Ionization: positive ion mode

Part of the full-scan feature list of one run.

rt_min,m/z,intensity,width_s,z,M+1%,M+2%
6.23,342.258,2.3e2,4,1,16,-
6.40,545.213,1.2e2,3,-,-,-
6.66,186.976,1.1e2,5,1,13,-
6.93,140.951,1.1e2,32,-,-,-
6.96,140.952,1.1e2,6,-,-,-
7.09,163.037,3.2e2,6,1,13,-
7.09,163.035,3.1e2,4,1,14,-
7.18,600.290,1.3e2,4,-,-,-
7.46,220.167,1.7e2,6,-,-,-
7.55,140.951,1.1e2,73,-,-,-
8.08,138.978,1.4e2,378,-,-,-
8.18,477.220,1.9e3,12,1,36,42
8.24,184.983,1.4e2,16,-,-,-
8.30,234.095,1.8e2,10,-,-,-
8.33,184.983,1.4e2,7,-,-,-
8.35,140.951,1.1e2,48,-,-,-
9.07,177.052,1.3e2,19,-,-,-
9.11,184.983,1.5e2,334,-,-,-
9.24,288.284,1.2e2,22,-,-,-
9.46,316.280,1.4e2,15,1,17,-
9.74,209.186,2.2e2,27,-,-,-
10.04,253.212,1.4e2,17,1,26,-
10.23,253.210,1.2e2,6,1,25,-
10.43,518.317,1.1e2,20,-,-,-
10.60,147.932,1.1e2,166,-,-,-
10.60,140.988,1.1e2,4,-,-,-
10.93,140.991,1.1e2,15,-,-,-
11.09,100.506,5.1e2,552,-,-,-
11.16,478.285,1.4e2,31,-,-,-
11.23,520.332,2.4e2,20,-,-,-
11.64,100.010,1.3e2,526,-,-,-
11.72,397.376,1.2e2,49,-,-,-
11.88,147.932,1.1e2,22,-,-,-
11.91,496.332,2.4e2,30,-,-,-
11.97,111.016,5.4e2,24,-,-,-
11.97,112.014,2.4e2,24,-,-,-
11.98,243.880,1.2e2,40,-,-,-
12.30,138.977,1.3e2,167,-,-,-
12.38,149.021,2.0e2,29,1,14,-
12.44,335.252,2.0e2,37,-,-,-
12.46,447.244,1.2e2,12,-,-,-
12.63,447.243,1.2e2,25,-,-,-
12.66,243.880,1.3e2,53,-,-,-
12.68,140.985,1.1e2,3,-,-,-
12.89,147.931,1.1e2,39,-,-,-
12.98,243.878,1.2e2,7,-,-,-
13.03,140.988,1.0e2,10,-,-,-
13.10,243.881,1.3e2,45,-,-,-
13.17,353.262,2.7e2,22,-,-,-
13.46,182.960,1.1e2,69,1,23,-
13.47,639.273,1.0e2,10,1,46,-
13.76,243.881,1.2e2,49,-,-,-
13.98,280.259,1.6e2,17,-,-,-
14.05,279.226,2.4e2,16,-,-,-
14.14,355.278,1.8e2,16,-,-,-
14.14,263.233,1.4e2,15,1,22,-
14.16,600.409,5.0e2,8,1,42,-
14.16,599.403,4.2e2,13,-,-,-
14.16,383.250,1.6e2,14,-,-,-
14.16,581.395,1.1e2,12,1,45,-
14.17,616.405,4.1e2,13,-,-,-
14.17,573.389,1.1e2,12,-,-,-
14.18,617.411,3.8e2,12,1,40,14
14.19,633.409,4.2e2,13,1,48,17
14.21,317.206,1.1e2,14,-,-,-
14.24,615.399,2.9e2,14,-,-,-
14.33,778.531,1.5e2,30,-,-,-
14.51,256.258,4.8e2,14,1,22,2
14.55,337.269,3.6e2,84,-,-,-
14.55,505.180,1.1e2,22,1,24,51
14.60,617.412,1.9e2,11,1,45,16
14.60,616.406,1.2e2,15,-,-,-
14.61,431.250,1.7e2,76,1,31,-
14.62,599.404,1.5e2,15,-,-,-
14.63,600.409,1.5e2,11,-,-,-
14.63,338.274,1.1e2,27,-,-,-
14.64,615.399,1.3e2,20,-,-,-
14.65,601.417,1.1e2,11,-,-,-
14.65,263.183,1.2e2,7,-,-,-
14.68,449.261,1.5e2,63,-,-,-
14.69,263.247,2.1e3,13,-,-,-
14.69,262.629,1.5e3,8,-,-,-
14.69,262.716,1.3e3,8,-,-,-
14.69,263.078,4.8e2,10,-,-,-
14.69,263.412,4.1e2,10,-,-,-
14.69,264.407,2.6e2,10,-,-,-
14.69,222.180,2.5e2,7,-,-,-
14.70,221.172,5.1e2,12,-,-,-
14.70,264.537,1.4e2,10,-,-,-
14.71,277.239,3.8e2,12,-,-,-
14.71,278.245,1.7e2,12,-,-,-
14.71,263.624,4.9e2,9,-,-,-
14.71,292.226,2.4e2,10,-,-,-
14.72,220.162,1.1e3,11,-,-,-
14.72,263.734,7.7e2,9,1,24,-
14.72,261.240,5.0e2,12,-,-,-
14.73,264.259,5.1e2,12,-,-,-
14.73,264.075,4.5e2,10,-,-,-
14.73,222.181,2.3e2,10,-,-,-
14.73,262.840,1.7e2,10,-,-,-
14.73,310.236,1.7e2,12,-,-,-
14.74,262.947,6.1e2,10,-,-,-
14.74,264.191,1.4e2,11,-,-,-
14.78,262.223,2.4e3,10,-,-,-
14.82,505.176,1.1e2,4,-,-,-
14.83,270.275,1.1e2,6,-,-,-
14.88,282.268,1.7e3,22,-,-,-
14.88,283.278,5.6e2,20,1,18,-
14.91,263.236,1.9e2,8,-,-,-
14.96,748.471,1.1e2,7,-,-,-
14.99,679.180,1.1e2,6,-,-,-
15.00,677.187,2.0e2,9,-,-,-
15.01,669.251,3.4e2,9,1,54,-
15.01,671.264,2.6e2,9,1,41,-
15.01,655.267,2.2e2,9,1,34,24
15.01,1240.521,1.6e2,9,-,-,-
15.01,703.255,1.5e2,9,1,42,-
15.01,689.274,1.1e2,9,-,-,-
15.02,1241.526,1.0e3,8,1,77,34
15.02,653.256,4.5e2,9,1,56,-
15.02,676.186,1.0e2,10,-,-,-
15.03,622.268,7.4e3,10,1,30,7
15.03,637.261,3.4e2,9,1,44,28
15.03,621.858,2.4e2,7,-,-,-
15.03,687.262,2.3e2,9,-,-,-
15.03,636.253,1.8e2,10,-,-,-
15.03,623.042,1.7e2,7,-,-,-
15.03,670.254,1.7e2,9,-,-,-
15.03,635.248,1.5e2,10,-,-,-
15.03,1263.508,1.4e2,8,1,80,50
15.03,685.246,1.3e2,9,1,61,-
15.03,622.001,1.1e2,6,-,-,-
15.03,678.186,1.1e2,8,-,-,-
15.04,621.242,1.1e4,8,-,-,-
15.04,620.254,3.2e3,12,-,-,-
15.04,643.248,8.2e2,10,1,44,11
15.04,622.853,2.8e2,7,-,-,-
15.04,623.555,1.8e2,6,-,-,-
15.04,624.559,1.2e2,9,-,-,-
15.04,449.264,1.2e2,4,-,-,-
15.04,331.281,1.0e2,10,-,-,-
15.06,112.015,2.0e2,11,-,-,-
15.07,313.269,3.2e2,11,1,27,-
15.07,659.224,2.3e2,10,1,45,-
15.07,115.964,1.2e2,39,-,-,-
15.14,636.417,1.1e2,10,-,-,-
15.14,243.882,1.1e2,34,-,-,-
15.21,669.288,1.5e2,7,1,47,33
15.22,589.240,3.2e2,8,1,47,-
15.26,768.556,1.8e2,18,1,46,-
15.27,593.268,2.0e3,8,1,41,11
15.28,471.243,2.7e2,61,-,-,-
15.28,276.264,1.7e2,9,-,-,-
15.29,589.476,1.4e2,15,-,-,-
15.30,592.263,5.5e2,8,-,-,-
15.31,773.512,3.1e2,25,1,50,-
15.34,786.486,2.4e2,9,1,49,19
15.41,785.477,1.6e2,10,-,-,-
15.46,271.269,2.8e2,8,1,22,-
15.50,674.436,1.1e2,12,-,-,-
15.52,714.467,1.3e2,12,1,52,-
15.53,782.565,6.0e2,32,1,50,17
15.56,768.547,1.5e2,7,1,55,-
15.56,474.308,1.3e2,4,1,38,-
15.56,181.120,1.1e2,8,-,-,-
15.57,600.411,1.8e2,7,1,53,-
15.57,599.405,1.3e2,8,-,-,-
15.57,383.252,1.3e2,7,-,-,-
15.58,633.412,1.5e2,7,1,49,-
15.58,317.206,1.3e2,5,1,23,-
15.58,617.416,3.0e2,7,1,39,14
15.60,674.437,1.1e2,19,1,63,19
15.62,815.503,2.2e2,12,1,54,-
15.63,794.572,4.6e2,12,1,52,21
15.63,773.493,1.7e2,6,-,-,-
15.64,799.529,7.2e2,12,1,51,-
15.64,615.492,4.6e2,11,1,47,-
15.64,383.326,1.4e2,11,-,-,-
15.67,669.288,2.2e2,6,1,37,-
15.72,637.264,1.3e2,7,-,-,-
15.77,293.242,3.6e2,4,-,-,-
15.78,785.480,1.1e2,12,1,65,-
15.88,756.548,5.3e2,21,1,46,19
15.89,716.559,3.1e2,11,1,48,-
15.89,738.544,1.8e2,9,1,52,-
15.91,554.509,1.5e2,9,-,-,-
15.93,284.287,1.1e3,8,1,29,-
15.93,730.502,1.1e2,15,-,-,-
15.97,617.416,2.4e2,5,1,45,-
15.97,623.280,2.1e2,6,1,43,-
15.97,181.120,1.5e2,6,-,-,-
15.97,600.411,1.5e2,5,-,-,-
15.97,599.406,1.3e2,6,-,-,-
15.97,317.206,1.3e2,7,1,27,-
15.97,650.431,1.1e2,23,-,-,-
15.97,383.255,1.1e2,6,-,-,-
15.97,622.272,1.1e2,8,-,-,-
15.99,937.581,5.3e2,12,-,-,-
15.99,932.626,3.4e2,12,1,54,-
15.99,660.425,1.5e2,4,1,64,-
16.00,311.309,4.7e2,7,1,16,-
16.00,939.587,1.1e2,13,-,-,-
16.01,310.302,1.5e3,7,-,-,-
16.01,591.494,2.5e2,11,1,50,-
16.02,953.560,1.3e2,12,1,56,32
16.02,938.585,2.6e2,12,-,-,-
16.15,336.322,1.7e2,6,1,28,-
16.18,601.421,1.0e2,10,-,-,-
16.21,368.335,1.1e2,10,-,-,-
16.22,433.326,1.4e2,6,-,-,-
16.22,780.549,1.0e2,8,1,54,-
16.24,367.331,3.6e2,9,-,-,-
16.24,738.543,1.3e2,4,1,46,-
16.27,629.274,4.1e2,6,1,42,12
16.29,608.267,1.2e4,4,-,-,-
16.29,638.273,4.2e2,6,-,-,-
16.29,645.250,2.4e2,6,-,-,-
16.29,595.256,1.2e2,6,-,-,-
16.29,712.292,1.2e2,6,-,-,-
16.29,606.275,4.2e3,7,-,-,-
16.29,605.273,3.2e2,7,-,-,-
16.29,694.284,1.9e2,5,1,71,-
16.29,1235.548,1.8e2,4,1,81,-
16.29,705.274,1.8e2,6,1,47,-
16.29,695.279,1.3e2,6,-,-,-
16.29,610.880,1.2e2,5,-,-,-
16.29,612.541,1.1e2,3,-,-,-
16.29,696.296,1.1e2,6,-,-,-
16.30,607.864,8.5e3,5,-,-,-
16.30,609.291,8.4e3,6,1,31,-
16.30,608.855,7.8e3,4,1,15,-
16.30,610.056,5.4e3,4,2,71,-
16.30,609.021,4.7e3,2,-,-,-
16.30,609.551,3.9e3,4,-,-,-
16.30,1213.566,3.6e3,5,1,78,34
16.30,655.273,1.6e3,6,1,45,27
16.30,610.754,8.0e2,5,2,117,-
16.30,673.285,6.0e2,6,1,42,16
16.30,671.271,4.0e2,6,1,53,-
16.30,689.278,3.8e2,6,1,38,18
16.30,611.745,3.1e2,5,1,38,16
16.30,646.272,1.5e2,4,-,-,-
16.30,1229.563,1.4e2,6,1,85,35
16.30,683.271,1.3e2,6,-,-,-
16.31,608.000,8.3e3,5,-,-,-
16.31,612.254,2.4e2,4,-,-,-
16.31,608.537,2.1e2,6,-,-,-
16.31,701.281,2.0e2,4,1,44,47
16.31,687.268,1.4e2,7,1,58,-
16.31,678.282,1.1e2,5,-,-,-
16.32,639.278,2.1e3,6,1,45,21
16.32,651.279,1.3e3,6,1,42,18
16.32,623.285,9.0e2,6,1,38,15
16.32,622.279,5.7e2,6,-,-,-
16.32,637.268,2.6e2,6,-,-,-
16.32,667.278,1.9e2,6,1,53,43
16.32,612.048,1.7e2,4,-,-,-
16.32,1212.561,1.3e2,6,-,-,-
16.33,607.233,1.2e4,3,-,-,-
16.33,621.272,4.7e2,7,-,-,-
16.33,685.283,1.2e2,6,-,-,-
16.36,931.533,5.4e2,5,1,54,23
16.37,585.446,1.2e3,5,1,44,11
16.37,926.579,8.3e2,5,1,57,18
16.37,947.508,1.7e2,7,1,59,30
16.38,716.563,2.6e2,9,1,49,17
16.38,554.508,1.4e2,9,1,51,-
16.39,900.524,1.4e2,7,1,52,-
16.43,744.576,1.2e2,4,-,-,-
16.57,345.241,4.0e2,7,1,24,8
16.64,608.289,1.1e2,11,-,-,-
16.65,377.214,1.5e2,6,-,-,-
16.66,391.276,1.6e3,5,1,33,9
16.67,149.022,2.8e2,5,-,-,-
16.67,279.154,1.6e2,4,-,-,-
16.69,371.309,7.9e2,5,1,24,4
16.71,101.068,6.1e2,131,-,-,-
16.89,738.510,1.4e2,4,1,42,-
16.94,738.475,2.3e2,2,-,-,-
16.94,698.440,1.5e2,3,1,43,-
16.95,764.525,2.4e3,8,1,47,15
16.95,769.482,5.1e2,8,-,-,-
16.95,541.384,1.5e2,8,1,45,-
16.95,785.460,2.8e2,4,1,57,31
16.95,854.403,1.8e2,6,-,-,-
16.96,792.557,4.3e2,5,1,49,-
16.96,855.399,4.0e2,6,1,47,15
16.97,585.440,5.0e3,6,1,48,-
16.97,335.253,5.7e2,5,1,27,-
16.97,567.435,5.1e2,5,1,43,7
16.97,307.222,4.9e2,5,1,26,11
16.97,790.542,3.4e2,5,1,46,-
16.97,729.491,1.2e2,6,1,51,16
16.98,831.563,1.0e2,5,-,-,-
17.00,853.398,3.8e2,7,-,-,-
17.00,770.486,2.9e2,8,1,29,-
17.00,501.351,1.5e2,9,1,37,-
17.00,788.517,1.2e2,6,1,67,-
17.00,461.322,1.1e2,7,-,-,-
17.01,338.328,2.4e3,4,-,-,-
17.01,339.338,9.6e2,5,-,-,-
17.01,785.455,2.8e2,5,-,-,-
17.01,340.347,1.7e2,5,1,14,-
17.03,738.473,2.6e2,4,1,45,15
17.03,698.445,1.6e2,5,-,-,-
17.03,952.593,1.1e2,5,1,54,-
17.04,658.414,1.3e2,4,1,30,-
17.05,610.182,1.2e2,5,-,-,-
17.13,517.291,1.6e2,10,1,39,103
17.13,975.541,1.1e2,16,-,-,-
17.15,960.573,1.1e2,13,1,39,-
17.16,613.478,8.1e2,13,1,47,11
17.16,954.612,6.5e2,15,1,58,23
17.18,959.566,1.5e2,15,-,-,-
17.18,928.562,1.2e2,23,-,-,-
17.25,108.906,1.0e2,41,-,-,-
17.27,147.930,3.7e2,48,-,-,-
17.28,106.906,1.1e2,46,-,-,-
17.37,149.930,3.6e2,48,-,-,-
17.39,764.537,1.4e2,6,1,47,-
17.39,663.445,1.2e2,7,1,58,-
17.44,587.461,7.3e2,4,1,41,10
17.44,766.541,7.1e2,4,1,49,18
17.44,787.470,1.1e2,3,-,-,-
17.45,771.503,1.6e2,3,1,45,-
17.48,569.418,1.5e2,5,1,45,-
17.49,792.557,1.4e3,5,1,52,17
17.49,797.515,3.1e2,4,1,47,15
17.49,595.467,1.7e2,4,1,58,-
17.49,489.352,1.2e2,6,1,33,15
17.50,613.476,2.5e3,4,1,46,12
17.50,335.254,4.1e2,4,1,28,-
17.50,881.432,2.6e2,5,1,47,94
17.50,813.490,2.1e2,5,1,50,29
17.50,820.584,1.7e2,3,-,-,-
17.50,818.574,1.3e2,4,1,42,-
17.50,748.442,1.1e2,5,1,41,-
17.50,529.389,1.4e2,7,1,41,17
17.52,726.477,1.5e2,6,1,44,-
17.52,767.517,1.1e2,3,-,-,-
17.52,686.443,1.1e2,5,1,50,14
17.59,102.126,4.3e2,6,1,13,-
17.60,103.956,1.2e2,10,-,-,-
17.61,144.982,1.5e2,11,1,7,56
17.71,429.368,2.8e2,5,-,-,-
17.80,960.563,2.7e3,2,-,-,-
17.80,754.537,1.7e3,2,-,-,-
17.80,962.579,7.3e2,2,-,-,-
17.80,893.481,5.0e2,2,-,-,-
17.80,954.605,3.0e2,2,-,-,-
17.81,975.535,1.3e3,2,1,58,-
17.81,732.555,8.4e2,2,1,53,17
17.81,101.965,7.4e2,3,1,12,-
17.81,756.543,6.7e2,3,1,46,-
17.81,758.561,6.1e2,2,1,53,-
17.81,834.479,4.2e2,2,-,-,-
17.81,613.476,3.9e2,4,1,46,27
17.81,570.504,3.9e2,3,1,43,-
17.81,394.732,3.2e2,2,2,51,-
17.81,782.558,3.1e2,2,-,-,-
17.81,781.546,2.8e2,3,-,-,-
17.81,302.893,2.7e2,3,-,-,-
17.81,955.588,2.2e2,2,-,-,-
17.81,395.731,2.0e2,2,-,-,-
17.81,304.891,1.2e2,3,-,-,-
17.82,291.883,8.6e2,2,-,-,-
17.82,250.859,8.4e2,2,-,-,-
17.82,497.243,8.2e2,3,2,61,-
17.82,145.954,7.5e2,3,-,-,-
17.82,115.962,7.5e2,7,-,-,-
17.82,293.880,7.2e2,2,-,-,-
17.82,186.979,7.1e2,3,-,-,-
17.82,252.856,6.2e2,2,-,-,-
17.82,498.243,5.6e2,3,1,36,15
17.82,117.960,4.7e2,5,-,-,-
17.82,142.990,4.5e2,3,-,-,-
17.82,659.357,4.2e2,3,-,-,-
17.82,1039.506,4.0e2,2,1,71,82
17.82,114.958,3.8e2,3,-,-,-
17.82,141.985,3.6e2,2,-,-,-
17.82,295.879,2.9e2,2,-,-,-
17.82,372.791,2.5e2,2,-,-,-
17.82,254.852,2.5e2,2,-,-,-
17.82,100.961,2.1e2,4,-,-,-
17.82,133.976,2.0e2,4,-,-,-
17.82,274.896,1.9e2,3,-,-,-
17.82,374.788,1.7e2,2,-,-,-
17.82,335.146,1.3e2,3,-,-,-
17.82,119.962,1.1e2,4,-,-,-
17.83,143.954,1.3e3,4,-,-,-
17.83,100.505,1.2e3,5,-,-,-
17.83,184.980,1.1e3,3,-,-,-
17.83,111.016,8.7e2,4,-,-,-
17.83,139.986,6.3e2,5,-,-,-
17.83,112.016,5.0e2,4,-,-,-
17.83,101.507,3.0e2,4,-,-,-
17.83,100.013,2.6e2,4,-,-,-
17.83,101.011,2.5e2,4,-,-,-
17.83,111.521,1.6e2,4,-,-,-
17.83,273.892,1.3e2,4,-,-,-
